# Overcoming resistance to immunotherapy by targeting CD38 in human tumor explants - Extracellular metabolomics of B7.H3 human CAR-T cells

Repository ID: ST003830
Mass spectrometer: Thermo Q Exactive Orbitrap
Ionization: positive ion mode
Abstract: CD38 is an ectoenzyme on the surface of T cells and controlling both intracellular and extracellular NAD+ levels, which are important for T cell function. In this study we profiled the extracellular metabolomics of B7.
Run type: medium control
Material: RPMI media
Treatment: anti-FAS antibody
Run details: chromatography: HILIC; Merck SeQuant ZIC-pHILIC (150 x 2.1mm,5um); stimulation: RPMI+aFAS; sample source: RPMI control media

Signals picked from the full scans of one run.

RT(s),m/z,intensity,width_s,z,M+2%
1066,685.829,1.6e6,24,-,-
1066,727.821,1.5e6,18,-,-
1066,771.785,1.4e6,15,-,-
1066,932.704,1.4e6,14,-,-
1066,802.784,1.3e6,22,-,-
1066,625.787,1.0e6,9,-,-
1066,612.838,1.0e6,11,-,-
1066,643.838,9.7e5,22,-,-
1066,870.703,9.5e5,16,-,-
1066,855.766,9.2e5,14,-,-
1066,466.842,8.7e5,19,-,-
1066,292.921,8.4e5,26,-,-
1066,601.848,8.3e5,19,-,-
1066,519.839,7.0e5,15,-,-
1066,751.775,7.0e5,19,-,-
1066,426.869,6.7e5,30,-,-
1066,770.313,6.3e5,13,2,-
1066,656.833,6.2e5,22,-,-
1066,926.785,4.5e5,18,-,-
1066,976.666,4.5e5,17,-,-
1066,243.288,4.4e5,10,-,-
1066,979.767,4.2e5,18,-,-
1066,79.647,3.4e5,22,-,-
1066,70.316,3.3e5,24,-,-
1066,86.974,3.0e5,15,-,-
1066,688.303,2.8e5,9,-,-
1066,70.315,2.7e5,26,-,-
1067,128.914,1.7e6,10,-,-
1067,169.950,1.1e6,29,-,-
1067,499.828,1.0e6,18,-,-
1067,605.793,9.9e5,18,-,-
1067,645.812,9.0e5,17,-,-
1067,526.832,8.7e5,22,-,-
1067,835.758,6.5e5,18,-,-
1067,532.834,6.4e5,23,-,-
1067,488.870,5.7e5,25,-,-
1067,128.968,5.6e5,37,-,-
1067,815.749,5.1e5,25,-,-
1067,814.277,3.7e5,13,-,-
1067,559.857,3.4e5,8,-,-
1067,128.974,3.2e5,28,-,-
1067,274.789,3.0e5,31,-,-
1068,886.766,1.0e6,21,-,-
1068,848.720,9.6e5,18,-,-
1068,358.918,9.4e5,32,-,-
1068,615.814,8.8e5,19,-,-
1068,168.954,5.4e5,19,-,-
1068,781.304,5.3e5,16,2,-
1068,728.323,5.2e5,13,-,-
1068,805.761,5.1e5,21,-,-
1068,84.964,4.6e5,29,-,-
1068,142.967,4.2e5,18,-,-
1069,718.803,2.0e6,15,-,-
1069,853.795,1.8e6,19,-,-
1069,234.930,1.7e6,33,-,-
1069,274.926,1.6e6,28,-,-
1069,425.868,1.3e6,25,-,-
1069,729.794,1.2e6,16,-,-
1069,866.726,1.2e6,19,-,-
1069,633.851,7.9e5,26,1,-
1069,801.815,7.9e5,22,-,-
1069,946.793,6.0e5,24,-,-
1069,357.909,4.6e5,25,-,-
1069,750.304,4.5e5,23,-,-
1069,876.277,4.4e5,21,-,-
1069,435.855,3.8e5,24,-,-
1069,528.888,3.4e5,29,-,-
1069,827.743,3.4e5,22,-,-
1069,315.907,3.2e5,23,-,-
1069,528.856,2.9e5,17,-,-
1070,758.820,9.3e5,19,-,-
1070,404.887,8.8e5,22,-,-
1070,128.963,8.8e5,19,-,-
1070,316.907,3.4e5,15,-,-
1070,75.200,3.3e5,26,-,-
1070,442.876,3.2e5,29,-,-
1070,82.090,3.0e5,15,-,-
1071,509.851,1.1e6,23,-,-
1071,655.833,1.0e6,24,-,-
1071,674.838,9.0e5,17,-,-
1071,169.980,7.8e5,19,-,-
1071,862.812,7.3e5,24,-,-
1071,539.848,6.5e5,24,-,-
1071,274.890,5.9e5,30,-,-
1071,722.780,3.2e5,16,-,-
1071,275.033,3.1e5,16,-,-
1072,106.972,8.9e5,31,-,-
1072,937.777,7.9e5,23,-,-
1072,466.888,4.3e5,25,-,-
1072,248.931,4.2e5,30,-,-
1072,235.014,3.6e5,10,-,-
1072,209.973,3.5e5,34,-,-
1072,360.897,3.4e5,8,-,-
1072,286.928,2.7e5,14,-,-
1074,83.060,1.9e6,8,-,-
1074,102.974,1.2e6,19,-,-
1074,234.928,1.0e6,30,-,-
1074,170.950,8.5e5,29,-,-
1074,337.172,7.9e5,6,-,-
1074,332.869,4.4e5,28,-,-
